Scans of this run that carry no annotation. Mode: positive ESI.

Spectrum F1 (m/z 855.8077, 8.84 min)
picco 80.0525: 42
picco 293.2617: 159
picco 293.2840: 25
picco 302.7670: 26
picco 395.3983: 39
picco 433.8967: 630
picco 434.4024: 285
picco 434.4258: 10
picco 442.9049: 10
picco 442.9174: 31
picco 443.3991: 31
picco 443.4318: 10
picco 574.4507: 35
picco 574.5313: 1000
picco 574.5828: 12
picco 575.0174: 292
picco 575.0383: 495

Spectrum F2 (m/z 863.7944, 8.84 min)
picco 293.2661: 119
picco 301.1434: 24
picco 301.2512: 505
picco 301.7651: 12
picco 302.2654: 54
picco 433.8960: 283
picco 434.3920: 87
picco 441.8876: 1000
picco 442.3879: 168
picco 442.4114: 58
picco 442.8877: 15
picco 442.9181: 59
picco 574.5293: 367
picco 575.0484: 100
picco 582.5216: 436
picco 583.0252: 261
picco 723.1593: 75
picco 828.6227: 80

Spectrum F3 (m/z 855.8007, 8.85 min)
picco 293.2642: 141
picco 339.2874: 135
picco 433.8985: 530
picco 434.4024: 148
picco 434.8955: 12
picco 442.9021: 66
picco 442.9172: 12
picco 443.4051: 36
picco 574.5021: 27
picco 574.5352: 1000
picco 575.0361: 476

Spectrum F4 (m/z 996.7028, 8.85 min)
picco 293.2544: 64
picco 433.8990: 99
picco 433.9241: 42
picco 434.4034: 99
picco 442.9225: 114
picco 574.5349: 235
picco 575.0382: 81
picco 587.3782: 66
picco 670.4391: 53
picco 696.4328: 54
picco 696.4589: 54
picco 714.4373: 73
picco 715.4419: 91
picco 935.6577: 62
picco 944.6462: 42
picco 961.6620: 274
picco 961.7203: 96
picco 962.6533: 169
picco 979.6576: 1000
picco 979.6987: 540
picco 979.7429: 75
picco 996.7173: 43

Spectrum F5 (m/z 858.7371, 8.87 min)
picco 81.0724: 24
picco 83.0860: 28
picco 85.0993: 19
picco 95.0872: 36
picco 97.1017: 62
picco 107.0844: 20
picco 109.1014: 27
picco 111.1166: 44
picco 123.1186: 25
picco 125.1342: 33
picco 137.1348: 18
picco 151.1488: 27
picco 173.1404: 17
picco 228.1991: 24
picco 265.2978: 25
picco 305.3403: 15
picco 361.3839: 172
picco 379.3946: 795
picco 397.4075: 113
picco 414.1128: 32
picco 415.4155: 1000
picco 577.4651: 238

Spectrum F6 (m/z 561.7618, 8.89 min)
picco 67.0599: 52
picco 69.0716: 42
picco 93.0762: 41
picco 95.0888: 50
picco 97.1036: 38
picco 109.1024: 71
picco 123.1226: 75
picco 125.0963: 66
picco 135.1136: 64
picco 139.1129: 90
picco 149.0337: 52
picco 165.1649: 44
picco 198.1927: 36
picco 245.2337: 146
picco 247.2419: 80
picco 263.2441: 131
picco 264.2536: 55
picco 265.2625: 104
picco 280.2684: 275
picco 281.2717: 122
picco 282.2781: 1000
picco 545.2553: 198

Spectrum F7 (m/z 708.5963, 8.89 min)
picco 95.0852: 48
picco 109.1022: 51
picco 121.1001: 54
picco 135.1200: 57
picco 161.1373: 47
picco 187.1038: 50
picco 265.1567: 80
picco 282.2803: 258
picco 311.2475: 65
picco 321.2225: 88
picco 365.2961: 47
picco 391.3031: 97
picco 391.3400: 73
picco 409.3136: 1000
picco 409.3351: 50
picco 409.3665: 75
picco 426.3293: 101
picco 427.2968: 76
picco 427.3280: 582
picco 427.3656: 492
picco 428.3586: 51
picco 655.5873: 63

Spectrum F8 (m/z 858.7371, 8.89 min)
picco 83.0856: 21
picco 85.1018: 17
picco 95.0848: 20
picco 97.1013: 60
picco 109.1026: 19
picco 111.1178: 36
picco 123.1156: 21
picco 125.1321: 24
picco 137.1325: 20
picco 139.1478: 21
picco 165.1577: 15
picco 167.1779: 28
picco 181.1973: 19
picco 195.2113: 13
picco 291.3124: 42
picco 361.3847: 139
picco 379.3950: 698
picco 397.4068: 181
picco 414.1013: 16
picco 415.4157: 1000
picco 577.4713: 303
picco 577.5193: 12

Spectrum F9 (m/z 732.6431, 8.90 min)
picco 94.0321: 36
picco 140.1028: 88
picco 170.0157: 162
picco 199.1484: 35
picco 247.2463: 39
picco 282.2798: 417
picco 338.2020: 91
picco 339.2049: 410
picco 339.2215: 229
picco 340.1946: 92
picco 451.2880: 105
picco 451.3167: 1000
picco 451.3543: 158
picco 451.3798: 316
picco 455.3707: 212
picco 592.0048: 393
picco 592.0253: 121
picco 592.5049: 181

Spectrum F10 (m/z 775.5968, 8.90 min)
picco 94.0317: 24
picco 157.0864: 17
picco 217.1644: 12
picco 242.1573: 45
picco 254.1548: 52
picco 289.1159: 19
picco 363.2825: 10
picco 383.2945: 27
picco 391.2682: 22
picco 430.3159: 23
picco 432.3261: 102
picco 450.3242: 23
picco 476.3113: 54
picco 494.3259: 1000
picco 757.5516: 15

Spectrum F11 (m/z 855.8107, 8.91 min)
picco 293.2630: 76
picco 433.9026: 340
picco 434.3955: 325
picco 442.9052: 143
picco 556.4487: 16
picco 574.5350: 1000
picco 575.0345: 545
picco 575.5519: 65
picco 802.5134: 39

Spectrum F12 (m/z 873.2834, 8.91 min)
picco 126.0909: 94
picco 247.2453: 90
picco 282.2774: 460
picco 283.2837: 139
picco 309.7382: 89
picco 338.1975: 370
picco 339.2061: 494
picco 340.2006: 171
picco 341.2064: 122
picco 450.3823: 79
picco 450.8731: 389
picco 451.3727: 463
picco 451.8756: 215
picco 574.5421: 85
picco 591.5084: 445
picco 592.0119: 1000
picco 592.5024: 344
picco 592.5352: 185
picco 619.4686: 285
picco 620.4648: 109
picco 621.4831: 71
picco 732.6459: 151

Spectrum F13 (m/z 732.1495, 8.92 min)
picco 170.0136: 164
picco 184.0265: 192
picco 265.2498: 141
picco 282.2812: 883
picco 309.2332: 138
picco 338.1991: 562
picco 339.2058: 968
picco 339.2958: 173
picco 340.2075: 318
picco 415.3188: 288
picco 450.8744: 1000
picco 451.1960: 167
picco 451.2127: 200
picco 451.3182: 1000
picco 451.3350: 150
picco 451.3711: 950
picco 591.5135: 820
picco 591.9967: 344
picco 592.0414: 191
picco 619.4924: 664
picco 696.6321: 249
picco 697.6486: 166

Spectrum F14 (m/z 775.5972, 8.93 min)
picco 94.0286: 14
picco 146.0526: 11
picco 157.0859: 24
picco 213.1541: 11
picco 242.1650: 18
picco 254.1529: 42
picco 266.1523: 23
picco 322.2202: 13
picco 414.3263: 24
picco 420.2902: 12
picco 432.3264: 156
picco 450.3250: 48
picco 458.3042: 41
picco 476.3064: 35
picco 476.3307: 55
picco 494.3265: 1000
picco 495.3362: 13
picco 775.6013: 66

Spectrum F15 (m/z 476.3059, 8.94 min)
picco 81.0702: 22
picco 93.0710: 18
picco 95.0874: 36
picco 97.1034: 23
picco 109.1023: 26
picco 111.0426: 22
picco 116.9681: 316
picco 134.9797: 73
picco 152.9926: 37
picco 161.1348: 36
picco 163.1460: 28
picco 185.0787: 22
picco 195.0365: 1000
picco 195.1212: 21
picco 195.1355: 32
picco 313.2758: 67
picco 327.2960: 21
picco 441.2964: 19
picco 441.3208: 84
picco 441.3453: 78
picco 441.3635: 38
picco 476.3105: 140

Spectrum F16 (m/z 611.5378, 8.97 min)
picco 81.0703: 98
picco 85.0681: 53
picco 95.0881: 78
picco 111.0798: 40
picco 121.0994: 63
picco 135.1206: 126
picco 139.1141: 56
picco 147.1185: 74
picco 221.1928: 57
picco 247.2356: 67
picco 263.2353: 77
picco 278.2388: 48
picco 281.2449: 159
picco 282.2824: 190
picco 283.2840: 64
picco 285.1907: 64
picco 296.2570: 73
picco 304.2596: 99
picco 304.2733: 99
picco 330.2791: 1000
picco 576.3765: 46
picco 611.5353: 47

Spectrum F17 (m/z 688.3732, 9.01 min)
picco 105.0704: 945
picco 111.0435: 175
picco 129.0562: 157
picco 203.0932: 190
picco 219.0887: 109
picco 271.1378: 198
picco 285.1689: 365
picco 391.1902: 236
picco 395.2066: 239
picco 403.2141: 185
picco 407.1844: 93
picco 413.2152: 122
picco 431.2317: 1000
picco 511.2527: 459
picco 533.2692: 96
picco 549.2710: 635
picco 551.2944: 637
picco 652.5679: 187
picco 652.5931: 165
picco 653.4141: 106
picco 671.3319: 584
picco 671.3584: 405

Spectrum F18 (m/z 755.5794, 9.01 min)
picco 282.2755: 96
picco 282.2894: 32
picco 306.1332: 28
picco 362.1941: 313
picco 363.3196: 48
picco 364.3420: 73
picco 381.3441: 25
picco 418.2502: 336
picco 418.2665: 143
picco 428.3509: 39
picco 437.3469: 120
picco 437.3686: 40
picco 438.3640: 498
picco 455.3549: 81
picco 455.3804: 311
picco 456.3795: 683
picco 473.2680: 104
picco 474.3196: 1000
picco 702.4753: 101
picco 702.5148: 67
picco 719.5417: 34
picco 737.5549: 35

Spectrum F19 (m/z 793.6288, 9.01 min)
picco 81.0184: 120
picco 122.1021: 15
picco 178.1163: 54
picco 192.1378: 37
picco 220.1698: 80
picco 221.1772: 786
picco 236.1531: 21
picco 248.1584: 85
picco 250.1805: 751
picco 266.1758: 262
picco 362.2038: 77
picco 362.3005: 306
picco 408.3043: 1000
picco 512.2834: 122
picco 793.6285: 114

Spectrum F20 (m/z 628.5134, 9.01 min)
picco 67.0548: 72
picco 81.0718: 159
picco 95.0879: 172
picco 159.1120: 1000
picco 174.1372: 116
picco 177.1312: 234
picco 185.1288: 359
picco 220.1032: 196
picco 223.1718: 526
picco 271.2773: 580
picco 297.2367: 607
picco 305.2578: 308
picco 407.3703: 355
picco 557.5154: 624
picco 593.4335: 215
picco 593.4662: 429
picco 610.4798: 979
picco 611.4208: 653

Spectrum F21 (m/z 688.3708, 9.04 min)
picco 105.0703: 800
picco 119.0509: 107
picco 129.0589: 112
picco 203.0925: 114
picco 219.0850: 179
picco 233.1043: 110
picco 271.1365: 218
picco 285.1693: 473
picco 385.3234: 149
picco 395.2109: 263
picco 403.2212: 160
picco 405.1891: 115
picco 411.2117: 131
picco 431.2294: 479
picco 483.1859: 117
picco 511.2552: 299
picco 549.2563: 169
picco 551.2827: 515
picco 652.5867: 599
picco 670.5993: 335
picco 671.3364: 1000
picco 671.3827: 168

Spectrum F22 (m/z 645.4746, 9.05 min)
picco 81.0754: 135
picco 209.1543: 109
picco 270.2746: 230
picco 270.2870: 31
picco 282.2737: 63
picco 363.1758: 36
picco 376.2670: 182
picco 591.4988: 91
picco 645.4700: 1000

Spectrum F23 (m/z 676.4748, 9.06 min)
picco 81.0704: 107
picco 87.0470: 55
picco 136.0605: 173
picco 137.0665: 35
picco 220.1340: 132
picco 269.2523: 97
picco 331.2736: 216
picco 395.1823: 383
picco 547.4657: 416
picco 547.4961: 208
picco 623.5049: 222
picco 633.6502: 75
picco 641.4277: 788
picco 641.4659: 300
picco 641.5183: 338
picco 641.6000: 225
picco 659.4343: 457
picco 659.4590: 533
picco 659.5912: 228
picco 669.4783: 153
picco 676.4666: 1000

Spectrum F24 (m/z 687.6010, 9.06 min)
picco 105.0690: 72
picco 131.0865: 27
picco 143.0869: 33
picco 331.2791: 36
picco 355.3096: 53
picco 370.3134: 209
picco 384.3288: 209
picco 386.3382: 49
picco 387.3348: 169
picco 388.3488: 39
picco 401.3531: 138
picco 402.3690: 48
picco 431.2252: 66
picco 634.5187: 40
picco 651.4837: 31
picco 651.5735: 1000
picco 652.5012: 46
picco 652.5771: 46
picco 669.5587: 52
picco 669.5852: 41
picco 669.6101: 219
picco 671.3400: 75

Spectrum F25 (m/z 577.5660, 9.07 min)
picco 81.0708: 32
picco 93.0730: 27
picco 97.1022: 30
picco 121.1003: 53
picco 125.0979: 28
picco 128.1101: 28
picco 135.1210: 35
picco 137.1368: 26
picco 149.1340: 39
picco 226.2207: 33
picco 247.2410: 67
picco 261.2561: 54
picco 265.2517: 61
picco 270.2825: 239
picco 273.2563: 68
picco 279.2697: 111
picco 282.2816: 571
picco 291.2620: 48
picco 296.2971: 260
picco 308.2772: 44
picco 397.3474: 1000
picco 415.3533: 76

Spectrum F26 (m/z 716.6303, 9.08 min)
picco 105.0705: 31
picco 117.0717: 18
picco 131.0852: 28
picco 157.1097: 14
picco 196.0627: 23
picco 355.2848: 18
picco 365.2782: 16
picco 382.3135: 157
picco 384.3307: 236
picco 399.3401: 199
picco 401.3549: 115
picco 401.3793: 33
picco 421.3334: 23
picco 438.5071: 40
picco 463.2888: 24
picco 639.5836: 21
picco 663.5798: 1000
picco 663.6205: 140
picco 664.5826: 49
picco 681.5876: 285
picco 698.5483: 14
picco 699.5959: 530

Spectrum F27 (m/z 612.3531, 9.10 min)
picco 73.0470: 376
picco 95.0886: 262
picco 147.0788: 390
picco 163.0755: 668
picco 207.0299: 292
picco 223.0606: 253
picco 249.1796: 320
picco 267.0041: 276
picco 267.9997: 277
picco 282.2815: 654
picco 311.2577: 328
picco 355.0794: 350
picco 356.0771: 255
picco 357.0691: 607
picco 372.1075: 294
picco 514.4531: 959
picco 514.4915: 307
picco 559.4489: 1000
picco 577.4390: 850
picco 577.4817: 406
picco 594.4134: 823
picco 595.4249: 413

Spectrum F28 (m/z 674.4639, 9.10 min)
picco 89.0588: 46
picco 109.0989: 13
picco 136.0614: 285
picco 197.1271: 34
picco 227.1230: 111
picco 311.2571: 22
picco 313.2738: 22
picco 330.2883: 22
picco 358.3148: 301
picco 358.3340: 46
picco 375.3413: 236
picco 401.3598: 245
picco 425.3060: 177
picco 521.3943: 252
picco 603.4459: 241
picco 638.5696: 31
picco 639.5712: 155
picco 639.5997: 124
picco 656.4208: 31
picco 657.4743: 94
picco 657.5848: 126
picco 674.4675: 1000

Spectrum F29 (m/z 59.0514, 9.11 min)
picco 41.0398: 40
picco 42.0137: 118
picco 43.0203: 1000
picco 53.0041: 45
picco 59.0495: 32

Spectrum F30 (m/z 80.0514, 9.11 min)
picco 50.0186: 39
picco 51.0263: 101
picco 52.0219: 6
picco 53.0418: 351
picco 78.0354: 92
picco 80.0512: 1000

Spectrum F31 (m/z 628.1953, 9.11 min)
picco 73.0479: 87
picco 147.0674: 28
picco 149.0476: 23
picco 207.0336: 117
picco 221.0809: 45
picco 223.0663: 287
picco 265.0152: 22
picco 266.9999: 318
picco 281.0529: 260
picco 285.0145: 23
picco 297.0847: 102
picco 325.0032: 23
picco 341.0188: 194
picco 355.0714: 1000
picco 356.2938: 13
picco 371.1041: 691
picco 429.0869: 137
picco 445.1242: 175
picco 453.3696: 13
picco 593.1652: 34
picco 593.4207: 11
picco 628.2025: 21

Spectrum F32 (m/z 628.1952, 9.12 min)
picco 73.0481: 100
picco 147.0664: 35
picco 149.0429: 17
picco 207.0329: 89
picco 221.0821: 14
picco 223.0641: 305
picco 265.0245: 28
picco 266.9986: 399
picco 279.2317: 27
picco 281.0518: 299
picco 297.0833: 65
picco 324.9861: 23
picco 341.0186: 250
picco 355.0711: 1000
picco 371.1022: 713
picco 372.1028: 14
picco 429.0895: 105
picco 445.1171: 201
picco 575.4782: 21
picco 577.1355: 20
picco 593.4860: 16
picco 628.1918: 29

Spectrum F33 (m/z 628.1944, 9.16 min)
picco 73.0486: 70
picco 95.0893: 25
picco 107.0863: 27
picco 109.1045: 18
picco 149.0454: 23
picco 207.0331: 94
picco 223.0674: 139
picco 266.9996: 301
picco 279.2341: 72
picco 281.0491: 255
picco 297.0825: 71
picco 297.2342: 19
picco 339.0337: 21
picco 340.9821: 31
picco 341.0185: 207
picco 355.0705: 1000
picco 371.1012: 567
picco 429.0911: 139
picco 445.1248: 145
picco 575.4702: 40
picco 593.4645: 27
picco 593.4913: 27

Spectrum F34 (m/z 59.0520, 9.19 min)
picco 41.0434: 65
picco 42.0139: 116
picco 43.0204: 1000
picco 44.0293: 49
picco 59.0488: 99

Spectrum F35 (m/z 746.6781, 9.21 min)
picco 117.0703: 11
picco 131.0854: 12
picco 355.3011: 40
picco 367.2971: 16
picco 384.3272: 356
picco 401.3533: 347
picco 402.3578: 12
picco 665.5972: 1000
picco 666.6068: 29
picco 683.6117: 239
picco 701.6188: 463
picco 702.6263: 15
picco 723.5995: 417
picco 746.6799: 75

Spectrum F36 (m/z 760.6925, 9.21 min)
picco 353.2907: 11
picco 355.2991: 47
picco 367.2991: 12
picco 384.3261: 379
picco 401.3532: 302
picco 665.5963: 1000
picco 666.5865: 28
picco 683.6096: 207
picco 701.6154: 489
picco 760.6869: 131

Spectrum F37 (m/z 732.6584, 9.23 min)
picco 100.1130: 100
picco 117.1390: 48
picco 265.2529: 25
picco 355.2992: 19
picco 364.3571: 464
picco 367.3116: 23
picco 380.2072: 26
picco 381.3839: 1000
picco 384.3281: 207
picco 401.3535: 180
picco 627.6068: 34
picco 645.6267: 726
picco 645.6902: 17
picco 665.5940: 582
picco 665.6509: 33
picco 667.6346: 18
picco 681.6633: 31
picco 683.6080: 116
picco 697.4938: 70
picco 701.6250: 372
picco 714.5519: 14
picco 714.5934: 14

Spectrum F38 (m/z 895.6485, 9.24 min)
picco 116.9681: 66
picco 134.9810: 32
picco 163.0777: 47
picco 195.0370: 1000
picco 364.3454: 29
picco 364.3885: 47
picco 381.3895: 171
picco 384.3331: 36
picco 401.3587: 116
picco 640.4080: 31
picco 645.6102: 164
picco 645.6494: 35
picco 665.6002: 532
picco 671.4831: 32
picco 683.6094: 120
picco 683.6369: 32
picco 701.5792: 41
picco 701.6171: 414
picco 701.6580: 122
picco 702.6166: 33
picco 740.5665: 167
picco 877.6230: 36

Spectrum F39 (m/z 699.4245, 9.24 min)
picco 100.1125: 168
picco 105.0716: 73
picco 364.3474: 85
picco 365.3689: 110
picco 366.3635: 119
picco 381.3812: 649
picco 382.3848: 1000
picco 382.4038: 204
picco 383.3880: 612
picco 383.4102: 69
picco 384.3262: 381
picco 401.3567: 213
picco 417.3423: 109
picco 629.6008: 133
picco 647.6161: 917
picco 647.6465: 602
picco 663.5832: 897
picco 663.6244: 68
picco 664.4815: 114
picco 665.6380: 69
picco 681.6000: 750
picco 683.6801: 69

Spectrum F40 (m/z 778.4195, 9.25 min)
picco 74.0987: 24
picco 80.0521: 213
picco 95.0523: 109
picco 111.0465: 89
picco 119.0865: 472
picco 133.0667: 32
picco 417.2417: 114
picco 431.2153: 698
picco 539.2678: 195
picco 699.3581: 1000
picco 699.3919: 222
picco 725.5163: 75
picco 761.5733: 232

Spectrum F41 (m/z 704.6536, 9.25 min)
picco 105.0704: 46
picco 117.0709: 34
picco 131.0868: 32
picco 355.3000: 128
picco 356.3039: 33
picco 357.3036: 20
picco 367.3039: 42
picco 384.3260: 386
picco 385.3297: 137
picco 386.3344: 249
picco 387.3357: 80
picco 401.3511: 107
picco 402.3565: 119
picco 403.3611: 151
picco 404.3636: 59
picco 665.6008: 104
picco 666.5934: 81
picco 666.6221: 21
picco 667.6134: 28
picco 668.6077: 1000
picco 686.6210: 172
picco 687.6148: 27

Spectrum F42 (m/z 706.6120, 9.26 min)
picco 132.1031: 325
picco 385.3245: 21
picco 385.3406: 19
picco 386.3130: 14
picco 386.3334: 79
picco 387.3376: 31
picco 402.3711: 20
picco 404.3560: 32
picco 668.5972: 60
picco 670.6005: 50
picco 688.5099: 13
picco 704.6347: 1000

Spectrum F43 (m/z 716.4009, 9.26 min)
picco 119.0862: 692
picco 133.0703: 102
picco 177.1613: 68
picco 285.1733: 150
picco 384.3253: 74
picco 400.3197: 152
picco 401.3599: 127
picco 413.2079: 77
picco 431.2261: 248
picco 497.1904: 126
picco 539.2646: 88
picco 565.3073: 422
picco 663.5704: 650
picco 663.6006: 65
picco 663.6163: 131
picco 681.5688: 115
picco 681.6054: 461
picco 699.3645: 1000
picco 699.4033: 67
picco 699.4182: 100
picco 699.5984: 335
picco 706.6508: 169

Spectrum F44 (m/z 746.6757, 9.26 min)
picco 105.0713: 13
picco 355.3014: 29
picco 367.3038: 28
picco 384.3280: 347
picco 401.3530: 317
picco 665.6002: 1000
picco 666.6107: 19
picco 683.6141: 212
picco 684.6105: 16
picco 701.6183: 508
picco 711.5453: 10
picco 739.5822: 32
picco 746.6790: 40

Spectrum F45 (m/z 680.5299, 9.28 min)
picco 86.0982: 50
picco 100.1120: 28
picco 217.1559: 89
picco 311.2588: 48
picco 364.3527: 102
picco 364.3784: 21
picco 381.3874: 250
picco 411.3612: 191
picco 419.3531: 33
picco 447.3655: 122
picco 536.4424: 25
picco 564.4361: 83
picco 627.4243: 27
picco 644.6090: 48
picco 645.4766: 100
picco 645.6271: 1000
picco 645.6691: 55
picco 662.6075: 35
picco 663.4813: 38
picco 663.5051: 235
picco 663.5474: 45
picco 663.6364: 253

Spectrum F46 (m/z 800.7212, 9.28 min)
picco 100.1144: 106
picco 117.1376: 38
picco 265.2531: 17
picco 294.2755: 31
picco 363.2166: 17
picco 364.3594: 411
picco 365.3718: 23
picco 380.1925: 20
picco 381.3848: 1000
picco 382.3854: 20
picco 384.3252: 130
picco 401.3498: 84
picco 627.6231: 24
picco 645.6235: 590
picco 645.6702: 62
picco 646.6423: 27
picco 663.6677: 44
picco 665.5927: 487
picco 683.6083: 120
picco 701.6096: 226
picco 701.6403: 65
picco 765.5687: 16

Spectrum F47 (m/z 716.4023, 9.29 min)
picco 119.0868: 112
picco 133.0644: 32
picco 147.0818: 39
picco 181.0838: 36
picco 186.1846: 22
picco 219.0885: 24
picco 223.1380: 35
picco 284.2950: 1000
picco 285.1707: 34
picco 285.2975: 39
picco 431.2235: 30
picco 433.3084: 64
picco 563.2816: 42
picco 565.3036: 44
picco 663.5405: 25
picco 663.5870: 125
picco 681.4933: 32
picco 681.5854: 74
picco 681.6121: 57
picco 698.6325: 26
picco 699.3704: 170
picco 699.5959: 47

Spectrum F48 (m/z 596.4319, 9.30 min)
picco 83.0868: 11
picco 88.0768: 12
picco 95.0868: 12
picco 97.1015: 12
picco 102.0912: 11
picco 109.1023: 12
picco 121.1016: 12
picco 275.2776: 16
picco 276.2838: 15
picco 277.2805: 12
picco 284.2955: 1000
picco 285.2987: 258
picco 286.3021: 192
picco 287.3061: 71
picco 293.2835: 23
picco 294.2942: 17
picco 295.2902: 15
picco 296.2981: 16
picco 310.3138: 85
picco 311.3132: 87
picco 312.3199: 104
picco 313.3254: 43

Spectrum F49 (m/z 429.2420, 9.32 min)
picco 67.0557: 21
picco 71.0849: 87
picco 93.0356: 99
picco 149.0241: 1000

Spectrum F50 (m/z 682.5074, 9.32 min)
picco 100.1132: 41
picco 310.3086: 27
picco 364.3593: 58
picco 365.3602: 61
picco 373.1894: 16
picco 381.3852: 160
picco 382.3867: 236
picco 645.6318: 13
picco 646.6321: 1000
picco 664.6442: 314

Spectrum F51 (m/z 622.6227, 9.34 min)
picco 81.0714: 39
picco 83.0869: 47
picco 97.1015: 54
picco 109.1024: 31
picco 111.1167: 37
picco 114.0926: 35
picco 135.1170: 46
picco 150.1369: 32
picco 275.2725: 89
picco 276.2784: 131
picco 277.2811: 110
picco 278.2788: 33
picco 285.2975: 276
picco 286.2998: 155
picco 293.2841: 96
picco 294.2896: 164
picco 295.2889: 146
picco 296.2929: 55
picco 310.3103: 283
picco 311.3150: 969
picco 312.3178: 1000
picco 313.3203: 459

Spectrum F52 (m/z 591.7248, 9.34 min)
picco 71.0884: 26
picco 81.0720: 26
picco 83.0863: 50
picco 85.1022: 43
picco 95.0856: 68
picco 97.0656: 28
picco 97.1009: 64
picco 109.1011: 33
picco 111.0808: 37
picco 135.1155: 60
picco 142.1206: 34
picco 156.1412: 34
picco 163.1468: 42
picco 181.1575: 33
picco 191.1793: 34
picco 247.2401: 81
picco 265.2553: 113
picco 275.2744: 150
picco 282.2793: 710
picco 293.2823: 140
picco 310.3100: 1000
picco 311.3133: 34

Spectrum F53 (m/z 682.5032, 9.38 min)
picco 100.1137: 49
picco 133.0661: 22
picco 147.0809: 14
picco 163.0770: 11
picco 181.0861: 12
picco 245.1887: 15
picco 310.3123: 50
picco 364.3572: 43
picco 365.3615: 68
picco 381.3857: 152
picco 382.3894: 280
picco 421.3452: 13
picco 552.4394: 13
picco 628.6304: 12
picco 645.6400: 14
picco 646.6325: 1000
picco 664.6436: 259
picco 665.5264: 24

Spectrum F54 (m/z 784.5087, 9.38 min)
picco 163.0776: 135
picco 293.2835: 165
picco 310.3106: 1000
picco 325.1395: 88
picco 332.2935: 117
picco 357.2795: 113
picco 381.3909: 248
picco 382.3895: 314
picco 394.2905: 67
picco 439.3464: 74
picco 457.2054: 160
picco 457.3497: 65
picco 646.6330: 195
picco 646.6810: 82
picco 724.5713: 74
picco 730.5922: 66
picco 731.5093: 79
picco 731.5526: 112
picco 749.5508: 109
picco 749.5873: 75
picco 767.5825: 68
picco 784.5066: 462

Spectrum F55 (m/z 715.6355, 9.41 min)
picco 127.1216: 25
picco 145.1003: 39
picco 176.0923: 43
picco 270.0991: 36
picco 276.2726: 27
picco 369.3161: 84
picco 381.3804: 42
picco 383.3980: 32
picco 384.3243: 318
picco 393.3040: 32
picco 398.3462: 313
picco 401.3492: 234
picco 405.3314: 22
picco 406.3416: 99
picco 415.3528: 22
picco 415.3746: 165
picco 679.5693: 56
picco 679.5938: 452
picco 679.6244: 1000
picco 697.6058: 271
picco 697.6552: 200
picco 715.6264: 225

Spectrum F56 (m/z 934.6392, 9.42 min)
picco 386.3467: 29
picco 415.1794: 164
picco 471.2376: 204
picco 527.3022: 289
picco 563.2279: 69
picco 581.2377: 183
picco 583.3677: 49
picco 619.2883: 92
picco 619.3078: 30
picco 637.2971: 213
picco 639.4136: 28
picco 675.3548: 203
picco 693.3651: 239
picco 731.4083: 99
picco 731.4312: 75
picco 749.4260: 416
picco 787.4746: 47
picco 805.4565: 34
picco 805.4841: 69
picco 861.5377: 45
picco 899.5979: 28
picco 934.6390: 1000

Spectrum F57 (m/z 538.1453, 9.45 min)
picco 147.0695: 57
picco 207.0343: 349
picco 221.0909: 91
picco 223.0630: 484
picco 225.0383: 30
picco 265.0216: 173
picco 281.0527: 1000
picco 282.0477: 43
picco 283.0491: 125
picco 297.0822: 66
picco 299.0626: 147
picco 326.9713: 97
picco 341.0221: 41
picco 384.9497: 35
picco 400.9723: 67
picco 400.9921: 206
picco 415.0336: 45
picco 497.3342: 40
picco 503.0878: 40
picco 503.1082: 90
picco 505.1098: 40
picco 521.1153: 163

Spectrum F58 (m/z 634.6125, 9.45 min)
picco 83.0890: 38
picco 95.0852: 33
picco 111.0792: 33
picco 121.1008: 37
picco 135.1143: 63
picco 139.1119: 55
picco 163.1533: 73
picco 177.1688: 34
picco 198.1832: 33
picco 207.0313: 30
picco 212.1987: 30
picco 254.2432: 33
picco 275.2744: 120
picco 293.2843: 209
picco 310.3106: 1000
picco 310.3509: 38
picco 311.3154: 37
picco 324.3260: 70
picco 325.3340: 37
picco 616.5259: 90
picco 617.4398: 39
picco 634.6144: 39

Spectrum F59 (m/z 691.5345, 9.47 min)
picco 86.0970: 166
picco 199.1810: 35
picco 200.1652: 27
picco 227.1754: 40
picco 245.1853: 315
picco 311.3161: 67
picco 332.2961: 121
picco 333.2943: 41
picco 358.2737: 72
picco 381.2956: 158
picco 382.3036: 129
picco 382.3302: 59
picco 419.3550: 124
picco 419.3683: 100
picco 447.3302: 24
picco 447.3615: 347
picco 465.3647: 98
picco 532.4507: 70
picco 578.4542: 246
picco 663.5184: 98
picco 673.5689: 30
picco 691.5253: 1000

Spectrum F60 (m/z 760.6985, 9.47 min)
picco 105.0704: 18
picco 271.1997: 19
picco 355.2930: 14
picco 367.2938: 24
picco 384.3249: 280
picco 401.3323: 15
picco 401.3534: 148
picco 402.3654: 21
picco 412.3541: 21
picco 433.3353: 16
picco 451.3293: 16
picco 665.5980: 1000
picco 683.5691: 20
picco 683.6072: 153
picco 683.6335: 37
picco 693.6263: 61
picco 701.5942: 208
picco 701.6305: 341
picco 706.5286: 20
picco 707.5378: 68
picco 725.5703: 62
picco 760.6978: 14

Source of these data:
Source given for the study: unidentified soil organisms
Instrument: TripleTOF 5600
Material: soil
Method: positive mode, TripleTOF 5600
Dataset: Nitrogen deposition soil samples
Accession: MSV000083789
